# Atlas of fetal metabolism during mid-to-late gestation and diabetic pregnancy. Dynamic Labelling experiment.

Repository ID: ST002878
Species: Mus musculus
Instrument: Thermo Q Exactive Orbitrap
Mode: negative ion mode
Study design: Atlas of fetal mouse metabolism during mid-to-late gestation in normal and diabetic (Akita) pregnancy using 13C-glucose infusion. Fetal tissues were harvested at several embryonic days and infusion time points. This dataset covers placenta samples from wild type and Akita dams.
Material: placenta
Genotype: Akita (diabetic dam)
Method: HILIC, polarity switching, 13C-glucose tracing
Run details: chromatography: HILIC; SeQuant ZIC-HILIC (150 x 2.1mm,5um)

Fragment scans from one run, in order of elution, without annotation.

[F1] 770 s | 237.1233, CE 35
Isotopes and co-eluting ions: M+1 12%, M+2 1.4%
[61.0430:14]
[89.9930:15]
[193.1333:201]
[218.9108:29]
[237.1234:999]

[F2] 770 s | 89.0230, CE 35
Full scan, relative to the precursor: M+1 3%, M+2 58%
[58.0508:31]
[59.0123:42]
[83.1886:34]
[89.0229:999]

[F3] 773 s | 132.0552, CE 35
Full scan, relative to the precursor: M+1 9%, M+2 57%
[65.0129:130]
[68.9942:39]
[71.0122:113]
[80.9636:62]
[91.0288:171]
[92.0242:97]
[92.0322:44]
[106.0396:134]
[107.0233:70]
[107.0344:45]
[115.0023:241]
[115.9191:999]
[116.9193:90]

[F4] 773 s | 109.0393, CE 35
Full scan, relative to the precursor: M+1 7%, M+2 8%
[50.1619:382]
[50.3384:329]
[54.9902:329]
[68.0126:999]
[71.1755:349]
[79.4805:352]
[83.0123:892]
[97.6519:376]

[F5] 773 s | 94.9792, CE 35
[76.9685:999]
[94.9791:416]

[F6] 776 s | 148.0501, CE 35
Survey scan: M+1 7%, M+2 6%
[65.0128:414]
[106.0394:999]
[108.0080:345]
[108.0551:625]
[121.0280:853]
[122.0354:360]

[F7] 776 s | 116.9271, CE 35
[73.0280:34]
[90.0084:10]
[99.9243:219]
[100.9245:10]
[116.9270:999]

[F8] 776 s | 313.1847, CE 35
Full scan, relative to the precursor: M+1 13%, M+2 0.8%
[145.0966:999]

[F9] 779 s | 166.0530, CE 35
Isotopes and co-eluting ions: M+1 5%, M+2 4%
[68.9943:17]
[79.9558:370]
[80.9637:32]
[166.0529:999]

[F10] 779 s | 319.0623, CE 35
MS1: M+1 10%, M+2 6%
[145.0967:999]
[154.9459:239]
[172.9565:204]

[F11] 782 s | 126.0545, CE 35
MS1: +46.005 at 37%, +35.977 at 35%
[58.9924:779]
[68.9942:999]
[70.0072:96]
[77.9809:96]
[79.9558:254]
[85.0277:107]
[121.8450:99]

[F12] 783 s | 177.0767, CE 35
[87.0071:706]
[95.9788:619]
[115.0026:569]
[122.9658:679]
[156.9196:999]

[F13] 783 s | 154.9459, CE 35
[76.9687:10]
[136.9351:9]
[154.9460:999]

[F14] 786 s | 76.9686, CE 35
[58.9704:5]
[59.9658:7]
[76.9685:999]

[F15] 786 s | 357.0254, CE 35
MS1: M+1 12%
[76.0293:59]
[145.0966:999]
[146.1008:96]
[147.1849:78]
[166.0531:117]
[171.9580:78]
[181.0574:114]
[188.9380:432]
[194.1124:65]
[206.9485:638]
[273.0079:75]
[287.0215:205]
[326.8698:74]
[327.0142:342]
[338.8596:119]

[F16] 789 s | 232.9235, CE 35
[214.9121:999]
[232.9233:583]

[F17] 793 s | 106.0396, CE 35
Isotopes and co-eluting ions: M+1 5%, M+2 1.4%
[64.0178:94]
[65.0130:197]
[79.0288:11]
[106.0395:999]

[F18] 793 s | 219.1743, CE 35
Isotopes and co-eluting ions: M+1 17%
[218.9097:11]
[219.1156:9]
[219.1741:999]

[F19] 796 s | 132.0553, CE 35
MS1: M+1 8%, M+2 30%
[65.0131:158]
[68.9940:39]
[71.0123:110]
[80.9637:63]
[91.0286:145]
[92.0242:58]
[92.0318:67]
[95.9580:36]
[106.0282:39]
[106.0395:141]
[106.0468:47]
[107.0232:59]
[107.0349:63]
[108.8982:47]
[115.0022:286]
[115.9191:999]
[116.9192:70]

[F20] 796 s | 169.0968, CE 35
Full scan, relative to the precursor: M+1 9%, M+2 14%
[69.0369:29]
[71.0122:79]
[92.8589:33]
[125.0956:92]
[169.0969:999]

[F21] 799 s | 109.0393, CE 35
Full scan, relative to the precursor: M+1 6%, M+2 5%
[52.3166:340]
[65.9127:389]
[68.0127:999]

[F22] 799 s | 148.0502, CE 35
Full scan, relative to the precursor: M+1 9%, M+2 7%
[58.9698:390]
[65.0132:572]
[67.0285:572]
[85.1037:430]
[88.9976:481]
[106.0397:999]
[107.0479:581]
[108.0552:672]
[109.0392:505]
[121.0282:969]
[122.0348:819]

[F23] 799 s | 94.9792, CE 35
[76.9685:999]
[94.9791:415]

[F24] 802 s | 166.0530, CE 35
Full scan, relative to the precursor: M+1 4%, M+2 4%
[68.9944:14]
[79.9558:348]
[80.9637:32]
[166.0529:999]

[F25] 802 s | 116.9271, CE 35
[60.9916:9]
[73.0280:39]
[90.0083:9]
[99.9243:232]
[116.9270:999]

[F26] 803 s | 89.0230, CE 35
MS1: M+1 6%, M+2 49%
[50.7390:34]
[53.2611:35]
[55.0797:28]
[61.7617:31]
[73.0107:37]
[89.0228:999]

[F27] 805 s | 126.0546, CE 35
[58.9924:989]
[68.9943:999]
[70.0140:114]
[79.9557:179]

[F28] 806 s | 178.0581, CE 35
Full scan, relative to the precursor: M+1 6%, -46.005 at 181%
[82.0400:522]
[87.0074:608]
[108.9591:521]
[140.9760:999]
[146.0760:595]

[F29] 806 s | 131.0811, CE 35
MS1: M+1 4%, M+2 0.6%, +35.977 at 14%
[65.0129:33]
[67.0286:53]
[81.0441:20]
[83.0597:10]
[87.0435:33]
[89.0128:39]
[91.0287:89]
[105.0441:24]
[113.9244:9]
[131.0811:999]

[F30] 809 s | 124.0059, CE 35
[63.9092:54]
[79.9558:460]
[82.0285:142]
[82.0396:146]
[124.0060:999]

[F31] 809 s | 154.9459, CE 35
[76.9686:10]
[136.9355:8]
[154.9460:999]

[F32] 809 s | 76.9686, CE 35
[58.9704:5]
[59.9659:7]
[76.9685:999]

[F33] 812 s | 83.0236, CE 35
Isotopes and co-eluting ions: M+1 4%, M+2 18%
[55.0270:11]
[81.0330:18]
[83.0236:999]

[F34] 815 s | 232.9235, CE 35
[131.0806:54]
[214.9118:999]
[232.9234:636]

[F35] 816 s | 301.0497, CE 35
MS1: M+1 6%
[90.0058:38]
[178.0583:999]
[195.0847:228]
[282.8995:32]
[284.0266:38]

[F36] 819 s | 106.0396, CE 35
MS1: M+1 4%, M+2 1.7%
[64.0178:81]
[65.0131:202]
[65.9971:7]
[79.0286:12]
[106.0395:999]

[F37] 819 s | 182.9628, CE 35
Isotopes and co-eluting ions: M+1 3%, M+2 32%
[112.9594:999]
[112.9842:139]
[128.9669:133]
[167.9251:133]
[182.9632:118]

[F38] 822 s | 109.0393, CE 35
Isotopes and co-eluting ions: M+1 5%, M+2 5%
[68.0126:999]
[75.9821:271]
[79.9383:285]
[83.0481:358]

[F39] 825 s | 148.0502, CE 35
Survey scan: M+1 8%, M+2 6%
[65.0131:521]
[65.9968:383]
[67.0287:474]
[106.0395:999]
[107.0234:376]
[108.0549:572]
[121.0278:536]

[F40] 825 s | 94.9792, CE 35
[76.9686:999]
[94.9791:395]
